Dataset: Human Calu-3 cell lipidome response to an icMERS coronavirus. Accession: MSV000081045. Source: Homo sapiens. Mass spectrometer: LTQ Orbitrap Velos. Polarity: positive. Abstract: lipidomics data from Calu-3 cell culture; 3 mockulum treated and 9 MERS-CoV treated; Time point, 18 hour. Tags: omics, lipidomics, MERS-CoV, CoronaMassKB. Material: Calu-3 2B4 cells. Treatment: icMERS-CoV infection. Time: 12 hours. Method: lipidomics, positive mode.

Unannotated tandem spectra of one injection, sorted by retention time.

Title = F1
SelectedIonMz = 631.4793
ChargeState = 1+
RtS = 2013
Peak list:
[269.243]=665
[519.352]=518
[523.029]=735
[570.821]=300
[573.391]=434
[587.136]=397
[595.755]=448
[613.555]=999
[614.603]=940
[622.731]=420
$$$$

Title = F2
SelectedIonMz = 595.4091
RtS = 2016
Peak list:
[128.954]=13
[348.927]=13
[355.935]=11
[471.144]=11
[488.658]=12
[521.841]=12
[595.409]=999
$$$$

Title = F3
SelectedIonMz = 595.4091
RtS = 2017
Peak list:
[286.216]=999
[368.339]=29
[409.413]=37
[519.616]=264
[534.351]=34
[535.432]=40
[577.688]=124
[578.489]=32
[584.235]=27
[587.035]=24
$$$$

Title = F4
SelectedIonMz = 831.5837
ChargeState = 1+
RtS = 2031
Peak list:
[452.513]=317
[514.439]=623
[524.406]=268
[609.268]=311
[614.779]=285
[632.718]=289
[771.276]=411
[772.810]=341
[773.755]=710
[813.747]=999
$$$$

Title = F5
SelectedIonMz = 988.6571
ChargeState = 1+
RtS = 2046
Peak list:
[255.178]=47
[313.210]=872
[401.230]=116
[513.370]=999
[513.977]=36
[601.445]=30
[641.404]=24
[713.493]=776
[841.629]=79
$$$$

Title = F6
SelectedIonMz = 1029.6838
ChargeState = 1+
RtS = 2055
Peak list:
[313.326]=580
[513.458]=999
[713.610]=555
[767.478]=541
[831.615]=297
[841.705]=535
[932.159]=368
[944.644]=393
[971.820]=464
[985.494]=304
$$$$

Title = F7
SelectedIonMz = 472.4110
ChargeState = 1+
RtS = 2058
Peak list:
[172.105]=247
[188.120]=586
[313.038]=233
[387.388]=281
[388.273]=255
[415.300]=164
[417.242]=986
[429.169]=180
[454.465]=766
[455.354]=999
$$$$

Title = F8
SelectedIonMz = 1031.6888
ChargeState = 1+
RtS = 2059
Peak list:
[641.451]=498
[851.133]=421
[893.452]=389
[896.070]=630
[923.114]=962
[949.520]=999
[950.487]=420
[972.564]=281
[1009.288]=324
[1031.678]=878
$$$$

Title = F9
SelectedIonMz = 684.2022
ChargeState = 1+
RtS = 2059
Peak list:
[149.045]=300
[221.085]=437
[225.043]=274
[281.051]=201
[285.010]=182
[341.018]=999
[355.070]=527
[359.029]=678
[400.986]=176
[429.088]=261
$$$$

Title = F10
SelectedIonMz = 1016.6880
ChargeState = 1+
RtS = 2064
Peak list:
[255.097]=135
[313.164]=896
[401.196]=217
[455.311]=51
[513.339]=999
[529.320]=27
[601.393]=48
[641.393]=71
[713.450]=950
[841.463]=95
$$$$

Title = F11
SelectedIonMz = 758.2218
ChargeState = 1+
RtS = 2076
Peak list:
[149.045]=386
[184.073]=999
[221.085]=284
[225.042]=153
[281.051]=556
[299.062]=416
[341.018]=432
[355.071]=240
[359.029]=315
[415.037]=296
$$$$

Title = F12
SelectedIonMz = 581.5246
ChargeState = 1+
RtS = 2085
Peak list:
[228.172]=44
[319.289]=27
[336.291]=105
[337.284]=70
[354.279]=999
[355.299]=45
[372.306]=148
[525.231]=24
[563.585]=55
[564.510]=38
$$$$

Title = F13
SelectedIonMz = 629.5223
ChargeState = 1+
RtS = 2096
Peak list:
[363.274]=17
[431.337]=193
[461.335]=28
[475.400]=75
[487.400]=24
[517.398]=355
[543.462]=76
[557.478]=12
[614.500]=16
[629.523]=999
$$$$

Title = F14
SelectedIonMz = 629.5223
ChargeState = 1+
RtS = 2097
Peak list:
[364.338]=34
[431.388]=193
[461.373]=48
[475.473]=51
[487.448]=79
[517.463]=999
[543.523]=148
[599.593]=23
$$$$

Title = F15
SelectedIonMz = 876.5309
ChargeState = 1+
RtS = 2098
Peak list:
[201.083]=107
[313.245]=504
[401.287]=601
[513.451]=794
[529.359]=91
[601.406]=531
[713.467]=999
[729.460]=149
[841.545]=465
[859.370]=321
$$$$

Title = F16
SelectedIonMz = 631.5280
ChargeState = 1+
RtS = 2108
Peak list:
[432.340]=64
[433.343]=45
[475.399]=30
[476.402]=88
[477.405]=38
[518.401]=123
[519.403]=152
[544.465]=31
[545.469]=39
[631.529]=999
$$$$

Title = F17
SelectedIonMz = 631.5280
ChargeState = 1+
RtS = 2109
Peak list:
[431.439]=82
[432.418]=223
[433.424]=107
[476.482]=87
[488.530]=65
[517.495]=223
[518.493]=999
[519.490]=928
[544.557]=122
[545.535]=155
$$$$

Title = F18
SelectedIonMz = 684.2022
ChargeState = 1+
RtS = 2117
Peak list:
[149.045]=271
[221.084]=455
[225.043]=296
[239.095]=138
[281.051]=184
[285.010]=195
[341.018]=999
[355.070]=659
[359.029]=772
[429.088]=342
$$$$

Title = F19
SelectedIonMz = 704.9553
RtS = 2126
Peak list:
[313.222]=196
[314.221]=120
[315.284]=28
[459.272]=31
[476.321]=52
[477.325]=45
[513.343]=55
[514.448]=55
[566.647]=999
[567.350]=164
$$$$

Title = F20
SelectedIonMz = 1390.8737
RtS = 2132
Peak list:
[313.215]=438
[513.423]=657
[514.378]=636
[713.539]=580
[714.545]=843
[913.625]=418
[914.652]=999
[915.636]=587
[1114.803]=843
[1115.745]=827
$$$$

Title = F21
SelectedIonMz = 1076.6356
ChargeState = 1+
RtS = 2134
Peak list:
[313.209]=410
[401.283]=439
[513.400]=592
[601.431]=436
[713.493]=999
[729.397]=137
[801.572]=486
[913.571]=954
[929.578]=149
[1041.577]=378
$$$$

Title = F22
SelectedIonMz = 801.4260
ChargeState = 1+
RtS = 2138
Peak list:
[383.351]=247
[401.070]=412
[601.518]=353
[655.421]=279
[716.181]=325
[717.041]=280
[729.464]=503
[742.704]=353
[783.665]=999
[790.877]=391
$$$$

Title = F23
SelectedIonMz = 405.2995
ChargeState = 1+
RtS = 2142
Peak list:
[84.970]=217
[99.092]=380
[127.124]=198
[141.066]=493
[148.982]=495
[247.075]=999
[261.177]=290
[275.174]=243
[289.124]=798
[387.309]=568
$$$$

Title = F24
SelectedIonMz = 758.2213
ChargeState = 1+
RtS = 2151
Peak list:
[149.045]=351
[184.073]=999
[221.085]=233
[281.051]=507
[299.062]=360
[341.017]=396
[355.071]=269
[359.029]=302
[415.037]=305
[429.089]=117
$$$$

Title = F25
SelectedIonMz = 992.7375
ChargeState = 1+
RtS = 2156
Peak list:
[277.171]=540
[295.211]=407
[351.345]=270
[515.519]=238
[517.398]=239
[535.432]=235
[627.535]=999
[645.523]=790
[663.533]=248
[975.663]=240
$$$$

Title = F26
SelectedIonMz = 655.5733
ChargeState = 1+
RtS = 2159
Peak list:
[228.132]=112
[286.317]=151
[335.386]=80
[352.308]=278
[353.428]=110
[354.394]=269
[448.298]=76
[449.320]=76
[563.701]=105
[597.452]=999
$$$$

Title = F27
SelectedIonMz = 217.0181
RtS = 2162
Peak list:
[111.023]=121
[115.055]=112
[129.052]=99
[155.008]=633
[157.028]=472
[157.924]=95
[173.091]=999
[175.053]=171
[199.128]=826
[200.157]=65
$$$$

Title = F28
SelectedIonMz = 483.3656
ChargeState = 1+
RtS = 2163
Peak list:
[283.305]=195
[297.316]=222
[398.398]=232
[399.107]=225
[423.431]=166
[425.329]=328
[440.235]=237
[465.408]=999
[466.417]=622
[474.860]=306
$$$$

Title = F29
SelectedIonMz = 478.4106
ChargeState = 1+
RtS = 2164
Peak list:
[126.943]=78
[144.940]=193
[163.021]=188
[179.987]=150
[406.416]=35
[419.442]=34
[425.398]=79
[433.264]=39
[443.540]=49
[461.404]=999
$$$$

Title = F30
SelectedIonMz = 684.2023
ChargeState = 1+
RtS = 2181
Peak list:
[149.045]=266
[221.084]=470
[225.043]=229
[281.051]=162
[285.009]=160
[341.018]=999
[355.070]=611
[359.029]=819
[400.984]=165
[429.088]=265
$$$$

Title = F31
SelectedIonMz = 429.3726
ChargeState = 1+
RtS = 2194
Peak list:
[175.043]=62
[253.158]=66
[271.228]=63
[295.233]=64
[313.295]=65
[318.985]=78
[341.036]=88
[393.375]=567
[411.396]=999
[412.490]=124
$$$$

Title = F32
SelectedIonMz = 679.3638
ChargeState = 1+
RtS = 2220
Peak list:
[335.209]=120
[393.340]=147
[506.445]=158
[576.436]=102
[621.470]=280
[623.615]=102
[643.659]=123
[661.585]=999
[662.620]=461
[670.511]=106
$$$$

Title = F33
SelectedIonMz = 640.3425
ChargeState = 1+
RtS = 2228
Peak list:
[440.534]=20
[555.152]=47
[583.475]=41
[584.470]=135
[596.449]=24
[622.650]=119
[623.434]=999
[631.544]=22
$$$$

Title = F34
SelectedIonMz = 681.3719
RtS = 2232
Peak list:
[537.143]=22
[566.657]=34
[583.559]=39
[621.462]=999
[622.521]=300
[646.009]=38
[662.981]=45
[663.665]=68
[664.541]=40
[673.152]=43
$$$$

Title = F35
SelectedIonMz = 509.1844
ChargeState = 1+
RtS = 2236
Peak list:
[223.052]=999
[224.056]=328
[241.063]=138
[279.115]=207
[280.118]=113
[297.125]=95
[397.061]=143
[453.123]=536
[454.126]=437
[509.186]=591
$$$$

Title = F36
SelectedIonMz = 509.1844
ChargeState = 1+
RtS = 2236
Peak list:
[223.023]=181
[224.019]=54
[279.124]=95
[280.101]=47
[297.144]=21
[397.118]=47
[398.115]=29
[453.208]=999
[454.165]=780
$$$$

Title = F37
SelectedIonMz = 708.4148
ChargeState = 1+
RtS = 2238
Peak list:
[184.106]=406
[521.568]=182
[621.388]=999
[636.700]=140
[650.557]=152
[654.796]=171
[672.628]=332
[689.815]=923
[690.836]=936
[691.733]=445
$$$$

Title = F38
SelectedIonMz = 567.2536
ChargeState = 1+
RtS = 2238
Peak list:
[223.052]=374
[224.055]=323
[272.209]=271
[279.114]=256
[280.118]=325
[281.121]=237
[455.129]=456
[510.188]=284
[511.192]=999
[567.254]=565
$$$$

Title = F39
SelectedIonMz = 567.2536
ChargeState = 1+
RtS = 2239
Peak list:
[271.270]=29
[272.297]=49
[273.274]=42
[335.220]=43
[336.208]=64
[337.190]=79
[455.162]=41
[509.589]=38
[510.270]=235
[511.261]=999
$$$$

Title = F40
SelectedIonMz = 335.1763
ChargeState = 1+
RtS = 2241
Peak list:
[205.101]=32
[213.155]=49
[215.128]=75
[223.071]=173
[243.191]=372
[255.268]=28
[271.231]=264
[277.228]=75
[279.157]=999
[281.160]=55
$$$$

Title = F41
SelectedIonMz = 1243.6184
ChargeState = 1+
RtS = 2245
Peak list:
[566.313]=75
[567.358]=51
[621.422]=250
[622.434]=999
[623.509]=466
[720.445]=85
[1161.554]=61
[1170.140]=100
[1184.062]=81
[1233.689]=260
$$$$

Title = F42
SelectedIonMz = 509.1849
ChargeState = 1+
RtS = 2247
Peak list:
[223.029]=122
[279.118]=92
[397.135]=41
[453.167]=999
$$$$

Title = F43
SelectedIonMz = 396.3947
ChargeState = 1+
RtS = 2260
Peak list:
[223.053]=355
[228.084]=238
[256.149]=285
[324.285]=494
[336.324]=520
[337.403]=255
[352.384]=270
[361.402]=314
[378.306]=907
[379.283]=999
$$$$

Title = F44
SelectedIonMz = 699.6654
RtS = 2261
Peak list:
[149.045]=516
[164.069]=292
[184.073]=399
[221.084]=999
[222.084]=515
[225.043]=774
[235.150]=307
[425.949]=289
[576.904]=300
[582.579]=316
$$$$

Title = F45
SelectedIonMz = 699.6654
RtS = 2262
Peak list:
[221.075]=603
[255.224]=389
[295.073]=452
[369.235]=471
[370.218]=522
[455.380]=353
[601.680]=974
[681.539]=927
[682.500]=999
[683.588]=382
$$$$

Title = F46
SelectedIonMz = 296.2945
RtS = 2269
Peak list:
[149.146]=33
[156.081]=32
[170.084]=33
[177.080]=31
[198.121]=43
[212.133]=39
[226.266]=35
[240.213]=31
[261.225]=506
[279.236]=999
$$$$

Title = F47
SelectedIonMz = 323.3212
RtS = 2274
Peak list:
[97.069]=62
[98.062]=44
[109.023]=43
[110.136]=40
[111.060]=49
[112.065]=39
[123.080]=39
[303.343]=82
[304.359]=377
[305.333]=999
$$$$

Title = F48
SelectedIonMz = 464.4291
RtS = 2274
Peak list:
[101.924]=58
[133.086]=302
[179.029]=68
[195.123]=334
[294.925]=57
[382.304]=138
[401.258]=117
[404.251]=999
[422.263]=330
[448.166]=57
$$$$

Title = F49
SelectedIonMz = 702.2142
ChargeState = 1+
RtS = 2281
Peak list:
[141.825]=72
[184.074]=103
[255.161]=79
[283.261]=135
[284.265]=114
[339.291]=104
[364.803]=999
[365.304]=260
[391.266]=76
[424.758]=83
$$$$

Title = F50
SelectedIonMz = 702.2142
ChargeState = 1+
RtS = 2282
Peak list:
[355.203]=177
[364.156]=218
[371.175]=332
[429.095]=198
[445.152]=593
[533.790]=999
[667.143]=626
[683.611]=173
[684.628]=351
[685.531]=185
$$$$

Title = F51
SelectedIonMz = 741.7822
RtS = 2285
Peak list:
[313.216]=93
[328.210]=193
[428.361]=91
[457.318]=47
[465.890]=249
[513.459]=37
[565.906]=760
[601.416]=32
[650.149]=999
[666.026]=202
$$$$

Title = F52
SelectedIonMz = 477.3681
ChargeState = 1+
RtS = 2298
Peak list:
[335.240]=113
[391.974]=93
[393.206]=110
[417.431]=163
[419.478]=153
[432.717]=141
[458.736]=104
[459.525]=999
[460.368]=461
[468.741]=147
$$$$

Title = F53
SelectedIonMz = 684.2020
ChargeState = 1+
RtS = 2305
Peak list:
[149.045]=282
[221.085]=385
[225.043]=285
[281.051]=179
[285.010]=211
[341.018]=999
[355.070]=695
[359.029]=728
[400.985]=145
[429.088]=348
$$$$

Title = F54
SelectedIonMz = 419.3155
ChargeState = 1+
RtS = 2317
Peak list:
[85.039]=185
[113.050]=87
[127.017]=699
[141.042]=142
[148.961]=82
[261.058]=182
[275.066]=999
[289.117]=155
[293.112]=294
[402.242]=80
$$$$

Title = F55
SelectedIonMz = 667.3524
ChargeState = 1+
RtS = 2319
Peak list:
[369.174]=689
[377.071]=51
[387.174]=46
[405.109]=114
[433.156]=103
[461.196]=999
[583.352]=44
[611.326]=96
[621.362]=28
[639.333]=323
$$$$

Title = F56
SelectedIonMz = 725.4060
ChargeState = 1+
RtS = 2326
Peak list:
[354.422]=268
[364.272]=59
[606.045]=66
[627.732]=417
[640.167]=75
[662.432]=70
[666.564]=416
[667.443]=999
[707.091]=173
[708.036]=222
$$$$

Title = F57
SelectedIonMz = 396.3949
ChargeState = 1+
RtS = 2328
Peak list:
[123.026]=123
[283.317]=181
[311.110]=370
[312.094]=199
[321.347]=150
[325.312]=900
[355.283]=197
[361.408]=123
[378.321]=999
[379.323]=959
$$$$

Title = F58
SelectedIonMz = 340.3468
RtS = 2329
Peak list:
[171.138]=25
[209.160]=21
[228.136]=25
[241.245]=28
[242.299]=21
[270.251]=49
[304.380]=35
[305.378]=399
[322.232]=99
[323.292]=999
$$$$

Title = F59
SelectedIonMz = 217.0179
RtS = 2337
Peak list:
[111.122]=191
[115.101]=85
[116.087]=55
[129.960]=51
[155.024]=497
[157.101]=591
[173.064]=746
[175.065]=51
[189.244]=109
[199.024]=999
$$$$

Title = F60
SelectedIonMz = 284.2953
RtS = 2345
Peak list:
[124.125]=58
[165.167]=59
[224.124]=34
[228.289]=45
[242.154]=39
[247.312]=52
[248.293]=38
[249.202]=350
[266.258]=183
[267.235]=999
$$$$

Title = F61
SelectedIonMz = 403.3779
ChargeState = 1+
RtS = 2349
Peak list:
[88.997]=130
[133.026]=229
[151.044]=999
[341.402]=316
[385.354]=29
$$$$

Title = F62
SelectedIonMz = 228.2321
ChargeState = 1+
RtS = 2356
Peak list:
[83.115]=48
[109.045]=47
[115.053]=61
[121.075]=41
[128.114]=132
[154.890]=40
[175.185]=474
[186.091]=92
[193.092]=999
[210.249]=610
$$$$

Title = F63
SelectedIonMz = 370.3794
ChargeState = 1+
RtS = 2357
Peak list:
[106.086]=51
[116.968]=169
[128.953]=112
[195.036]=999
[268.951]=61
[308.960]=44
[309.339]=38
[325.330]=307
[329.008]=61
[352.358]=762
$$$$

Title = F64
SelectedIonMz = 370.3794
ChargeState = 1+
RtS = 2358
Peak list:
[284.951]=29
[300.291]=81
[310.334]=29
[311.117]=44
[324.321]=30
[325.373]=69
[328.945]=102
[352.334]=999
[353.219]=165
[355.119]=362
$$$$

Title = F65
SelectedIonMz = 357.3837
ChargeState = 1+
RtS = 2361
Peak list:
[119.024]=26
[128.134]=28
[128.954]=57
[148.832]=24
[222.277]=25
[268.993]=32
[269.164]=27
[287.007]=78
[337.907]=26
[339.345]=999
$$$$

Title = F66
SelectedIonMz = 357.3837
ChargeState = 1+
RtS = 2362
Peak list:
[191.154]=29
[269.122]=25
[297.226]=29
[339.355]=999
[340.200]=118
$$$$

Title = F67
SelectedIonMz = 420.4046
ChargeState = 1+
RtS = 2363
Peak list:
[127.143]=87
[128.117]=74
[275.337]=67
[276.219]=142
[277.220]=157
[362.327]=68
[376.333]=66
[379.374]=46
[403.373]=521
[404.432]=999
$$$$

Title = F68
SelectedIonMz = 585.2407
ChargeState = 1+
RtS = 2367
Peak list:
[211.210]=252
[340.081]=145
[566.378]=55
[568.133]=999
$$$$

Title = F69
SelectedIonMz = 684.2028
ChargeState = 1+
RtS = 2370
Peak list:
[149.045]=278
[221.085]=435
[225.043]=275
[239.096]=165
[281.052]=159
[285.010]=205
[341.018]=999
[355.071]=683
[359.029]=705
[429.089]=299
$$$$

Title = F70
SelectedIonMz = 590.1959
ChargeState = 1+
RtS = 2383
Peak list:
[458.772]=116
[504.920]=190
[505.724]=153
[508.218]=147
[530.476]=205
[554.452]=188
[571.736]=344
[572.600]=592
[573.480]=999
[581.898]=154
$$$$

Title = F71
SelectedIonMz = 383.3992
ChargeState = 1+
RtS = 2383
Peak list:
[109.102]=999
[128.955]=713
[215.869]=519
[329.792]=434
[353.701]=497
[365.318]=647
[383.405]=904
$$$$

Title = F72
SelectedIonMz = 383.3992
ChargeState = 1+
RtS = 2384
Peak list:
[151.090]=101
[155.095]=105
[275.107]=87
[309.294]=124
[323.153]=259
[327.327]=89
[347.250]=124
[355.341]=155
[365.364]=999
[366.414]=374
$$$$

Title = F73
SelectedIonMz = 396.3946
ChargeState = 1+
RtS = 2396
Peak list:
[233.241]=135
[309.200]=127
[311.156]=160
[336.176]=244
[346.349]=121
[351.258]=178
[361.447]=175
[378.457]=973
[379.297]=999
[396.391]=930
$$$$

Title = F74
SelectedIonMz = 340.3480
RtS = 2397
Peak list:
[195.218]=31
[249.208]=34
[256.276]=33
[284.204]=52
[298.302]=31
[303.364]=37
[305.319]=312
[322.360]=57
[323.329]=999
[340.350]=544
$$$$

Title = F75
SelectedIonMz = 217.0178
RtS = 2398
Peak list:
[123.103]=63
[129.082]=110
[155.093]=649
[156.984]=798
[157.991]=75
[161.062]=102
[173.053]=999
[175.025]=53
[199.073]=801
[200.022]=81
$$$$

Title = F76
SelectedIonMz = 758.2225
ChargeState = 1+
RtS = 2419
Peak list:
[149.045]=284
[184.073]=999
[221.084]=231
[225.043]=147
[281.051]=553
[299.062]=300
[341.017]=340
[355.070]=210
[359.029]=228
[415.037]=286
$$$$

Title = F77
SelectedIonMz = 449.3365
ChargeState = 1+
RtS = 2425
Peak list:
[309.166]=157
[365.218]=96
[383.433]=119
[389.130]=131
[390.946]=104
[393.194]=270
[403.339]=135
[431.418]=999
[432.523]=294
[433.252]=124
$$$$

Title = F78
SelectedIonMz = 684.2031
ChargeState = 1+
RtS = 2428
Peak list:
[149.045]=318
[221.084]=432
[225.043]=250
[281.051]=152
[285.010]=135
[341.018]=999
[355.070]=644
[359.028]=671
[400.985]=154
[429.089]=396
$$$$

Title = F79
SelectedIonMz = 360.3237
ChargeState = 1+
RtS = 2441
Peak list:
[104.064]=34
[107.070]=149
[116.053]=163
[128.953]=116
[164.202]=38
[164.921]=48
[263.303]=33
[268.301]=104
[299.334]=41
[360.327]=999
$$$$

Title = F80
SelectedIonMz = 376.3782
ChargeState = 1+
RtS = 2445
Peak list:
[119.884]=194
[120.132]=140
[128.954]=999
[139.898]=169
[159.144]=159
[206.977]=353
[216.968]=167
[248.036]=135
[280.973]=166
[339.733]=169
$$$$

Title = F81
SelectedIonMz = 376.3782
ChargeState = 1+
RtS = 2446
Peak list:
[292.120]=23
[320.197]=36
[332.401]=31
[341.358]=22
[358.233]=59
[359.376]=999
$$$$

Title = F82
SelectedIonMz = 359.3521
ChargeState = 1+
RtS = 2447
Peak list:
[85.045]=35
[88.984]=271
[106.962]=999
[253.241]=24
[341.361]=108
$$$$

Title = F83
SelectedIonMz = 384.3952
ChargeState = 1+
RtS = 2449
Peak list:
[103.034]=229
[175.123]=124
[310.110]=247
[324.398]=202
[337.382]=94
[349.382]=94
[354.415]=98
[366.407]=775
[367.266]=740
[384.394]=999
$$$$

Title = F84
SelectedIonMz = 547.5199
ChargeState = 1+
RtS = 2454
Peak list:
[210.095]=999
[227.132]=270
[512.511]=28
[529.673]=37
[530.529]=692
[531.425]=20
$$$$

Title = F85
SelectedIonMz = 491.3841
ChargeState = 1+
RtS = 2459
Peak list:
[151.163]=56
[363.427]=57
[407.128]=85
[427.972]=64
[431.371]=277
[435.312]=68
[447.373]=153
[473.507]=999
[474.511]=208
[481.839]=61
$$$$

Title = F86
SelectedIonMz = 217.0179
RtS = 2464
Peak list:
[111.050]=113
[115.156]=73
[129.100]=161
[155.086]=999
[157.062]=632
[158.060]=102
[173.119]=876
[189.240]=109
[199.165]=961
[200.172]=177
$$$$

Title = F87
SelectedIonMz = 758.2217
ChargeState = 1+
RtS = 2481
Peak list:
[149.045]=236
[184.073]=999
[221.085]=211
[225.043]=103
[281.051]=415
[299.062]=295
[341.018]=281
[355.070]=169
[359.028]=240
[415.037]=241
$$$$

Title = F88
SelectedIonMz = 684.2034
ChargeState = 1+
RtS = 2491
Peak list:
[149.045]=267
[221.084]=413
[225.043]=274
[239.095]=149
[281.051]=185
[285.010]=189
[341.018]=999
[355.070]=686
[359.029]=757
[429.088]=364
$$$$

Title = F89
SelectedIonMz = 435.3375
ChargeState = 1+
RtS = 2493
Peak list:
[127.032]=807
[127.969]=532
[141.115]=603
[142.041]=538
[277.114]=591
[290.247]=794
[291.163]=472
[323.054]=853
[417.434]=999
[418.464]=461
$$$$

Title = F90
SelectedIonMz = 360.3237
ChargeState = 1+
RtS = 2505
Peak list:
[96.865]=23
[116.053]=117
[128.954]=126
[233.194]=23
[274.913]=44
[321.938]=20
[321.957]=20
[360.326]=999
$$$$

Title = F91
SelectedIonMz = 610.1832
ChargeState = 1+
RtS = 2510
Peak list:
[149.045]=126
[221.084]=279
[239.095]=91
[266.998]=107
[281.051]=187
[285.010]=201
[299.061]=104
[355.070]=999
[400.983]=130
[415.035]=79
$$$$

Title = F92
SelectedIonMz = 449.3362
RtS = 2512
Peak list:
[281.255]=52
[291.259]=67
[363.979]=53
[365.098]=119
[391.215]=94
[395.485]=77
[431.416]=512
[432.427]=213
[439.007]=52
[449.334]=999
$$$$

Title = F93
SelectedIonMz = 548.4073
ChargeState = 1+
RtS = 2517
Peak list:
[376.404]=44
[394.430]=394
[395.459]=22
[505.358]=34
[530.467]=999
[531.435]=162
$$$$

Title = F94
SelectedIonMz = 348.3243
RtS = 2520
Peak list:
[99.109]=41
[121.957]=41
[129.920]=45
[164.920]=71
[205.999]=55
[206.978]=124
[215.991]=54
[332.651]=47
[348.325]=999
$$$$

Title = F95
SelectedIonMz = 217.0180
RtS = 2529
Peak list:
[111.016]=69
[115.072]=74
[129.083]=87
[155.047]=676
[157.127]=543
[159.116]=67
[173.028]=999
[194.123]=70
[199.078]=876
[200.173]=73
$$$$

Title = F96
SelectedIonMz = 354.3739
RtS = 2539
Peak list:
[103.042]=245
[111.139]=46
[175.082]=135
[267.123]=97
[270.257]=47
[295.365]=46
[317.334]=54
[319.346]=390
[336.352]=191
[337.367]=999
$$$$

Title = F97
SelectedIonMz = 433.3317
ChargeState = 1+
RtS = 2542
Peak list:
[85.034]=386
[99.028]=188
[127.021]=659
[141.059]=740
[148.963]=68
[275.080]=810
[289.110]=999
[293.233]=241
[307.184]=236
[320.953]=26
$$$$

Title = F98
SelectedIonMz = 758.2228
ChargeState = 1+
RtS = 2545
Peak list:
[149.045]=256
[184.073]=999
[221.085]=234
[225.043]=130
[281.051]=442
[299.062]=317
[341.018]=306
[355.070]=182
[359.029]=267
[415.037]=280
$$$$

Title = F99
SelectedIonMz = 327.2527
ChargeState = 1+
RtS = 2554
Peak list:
[109.022]=114
[127.002]=999
[175.063]=74
[177.122]=34
[197.159]=39
[251.038]=342
[266.946]=100
[295.209]=35
[309.266]=135
[310.314]=46
$$$$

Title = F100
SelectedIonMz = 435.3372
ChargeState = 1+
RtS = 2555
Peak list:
[85.070]=519
[127.054]=599
[128.111]=626
[141.130]=552
[142.046]=811
[276.067]=639
[277.133]=727
[290.121]=999
[291.152]=684
[417.356]=883
$$$$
